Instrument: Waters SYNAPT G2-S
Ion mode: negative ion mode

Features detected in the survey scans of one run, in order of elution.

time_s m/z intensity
568 897.462 6.3e2
568 805.378 5.9e2
568 896.568 5.5e2
568 803.559 5.5e2
568 772.517 5.4e2
569 855.656 8.8e2
569 727.395 8.7e2
569 838.548 8.5e2
569 622.303 8.5e2
569 905.537 8.4e2
569 798.653 7.6e2
569 469.291 7.3e2
569 771.636 6.4e2
569 152.996 4.5e2
570 746.508 1.4e3
570 831.500 9.4e2
570 928.521 6.2e2
570 858.619 5.9e2
570 796.427 5.9e2
570 800.544 5.9e2
570 952.549 5.3e2
570 657.544 5.0e2
570 112.986 4.6e2
570 266.151 4.5e2
570 844.539 4.5e2
571 847.424 1.4e3
571 809.512 1.4e3
571 733.507 1.2e3
571 773.585 1.1e3
571 807.510 1.0e3
571 742.391 6.3e2
571 998.514 5.1e2
573 904.530 1.4e3
573 771.570 1.2e3
573 856.604 1.1e3
573 736.373 8.3e2
573 743.401 7.8e2
573 878.535 7.5e2
573 729.379 7.3e2
573 565.314 6.1e2
573 983.464 5.9e2
573 686.359 4.8e2
573 1093.450 4.7e2
573 925.480 3.9e2
574 1026.466 1.5e3
574 438.265 9.4e2
574 605.510 8.9e2
574 717.518 6.5e2
574 791.392 5.8e2
574 634.445 5.7e2
575 118.927 9.8e2
575 878.506 8.5e2
575 768.552 6.8e2
575 744.401 6.6e2
575 368.361 5.8e2
575 729.506 5.2e2
575 980.501 4.7e2
576 790.594 1.5e3
576 476.278 1.5e3
576 750.387 1.4e3
576 606.505 9.2e2
576 822.550 9.0e2
576 757.412 8.2e2
576 835.622 4.7e2
577 861.438 1.5e3
577 903.519 1.4e3
577 890.562 1.1e3
577 748.385 7.1e2
577 704.490 6.4e2
577 877.540 6.0e2
577 925.512 5.9e2
577 769.385 5.4e2
578 901.501 1.2e3
578 751.400 1.1e3
578 850.506 7.9e2
578 764.547 7.2e2
578 702.353 5.1e2
578 679.454 4.2e2
579 787.534 1.6e3
579 856.507 1.2e3
579 831.494 1.2e3
579 653.238 1.0e3
579 819.515 7.8e2
579 879.541 5.8e2
579 648.345 5.7e2
579 819.589 5.1e2
580 669.295 1.1e3
580 481.293 1.1e3
580 693.231 7.0e2
581 807.429 1.2e3
581 834.622 1.1e3
581 927.540 8.3e2
581 835.425 6.8e2
581 926.496 5.9e2
581 650.363 5.1e2
582 936.448 1.2e3
582 753.416 1.2e3
582 928.534 9.7e2
582 819.502 8.5e2
582 624.313 6.7e2
582 881.504 5.9e2
582 804.628 5.8e2
582 694.356 5.8e2
582 882.436 5.2e2
582 1015.517 4.7e2
584 929.534 1.6e3
584 979.499 8.9e2
584 863.450 8.1e2
584 680.340 6.7e2
584 764.560 5.3e2
584 279.232 4.9e2
585 476.277 1.6e3
585 513.309 1.6e3
585 970.554 1.4e3
585 856.605 1.2e3
585 997.512 1.1e3
585 877.515 9.8e2
585 952.534 9.4e2
585 679.364 8.5e2
585 951.499 7.2e2
585 837.447 6.6e2
585 865.541 6.6e2
585 725.502 4.9e2
586 925.493 1.6e3
586 891.483 1.0e3
586 956.550 9.5e2
586 579.329 9.2e2
586 601.315 8.4e2
586 806.507 7.8e2
586 743.606 7.3e2
586 943.499 7.1e2
586 567.293 6.5e2
586 468.322 5.7e2
586 368.361 4.4e2
586 481.256 4.4e2
587 813.542 1.1e3
587 806.589 1.0e3
587 631.525 8.7e2
587 691.536 8.6e2
587 495.236 7.4e2
587 686.470 7.0e2
587 896.565 6.8e2
587 1089.508 5.5e2
587 638.330 4.9e2
588 437.266 1.5e3
588 834.609 1.0e3
588 579.291 7.7e2
588 785.527 7.4e2
588 905.536 6.7e2
588 766.381 6.5e2
588 900.524 6.4e2
588 879.446 5.6e2
589 900.574 9.4e2
589 778.573 8.0e2
589 851.512 6.6e2
589 743.486 6.2e2
589 781.487 5.7e2
590 609.323 1.2e3
590 735.371 9.7e2
590 765.416 9.0e2
590 821.442 7.9e2
590 933.494 6.5e2
590 732.521 6.1e2
590 946.496 5.8e2
590 923.511 5.5e2
590 294.182 5.3e2
590 640.344 4.9e2
591 966.523 1.5e3
591 878.526 1.3e3
591 824.550 1.1e3
591 277.217 1.1e3
591 822.549 9.3e2
591 717.513 7.9e2
591 791.597 7.5e2
591 695.468 7.1e2
591 788.532 6.8e2
591 669.349 6.0e2
591 1001.464 5.6e2
591 590.447 5.1e2
592 839.538 8.7e2
592 852.525 6.9e2
592 819.526 6.3e2
592 904.518 5.6e2
592 631.308 5.3e2
592 754.485 4.4e2
593 902.530 1.4e3
593 763.535 1.1e3
593 877.437 9.1e2
593 818.588 6.6e2
593 630.301 5.4e2
593 805.577 5.1e2
595 778.561 1.1e3
595 927.542 1.0e3
595 909.491 9.2e2
595 821.529 6.8e2
595 798.652 5.3e2
595 910.625 4.6e2
595 476.279 4.4e2
596 808.523 1.4e3
596 635.319 6.7e2
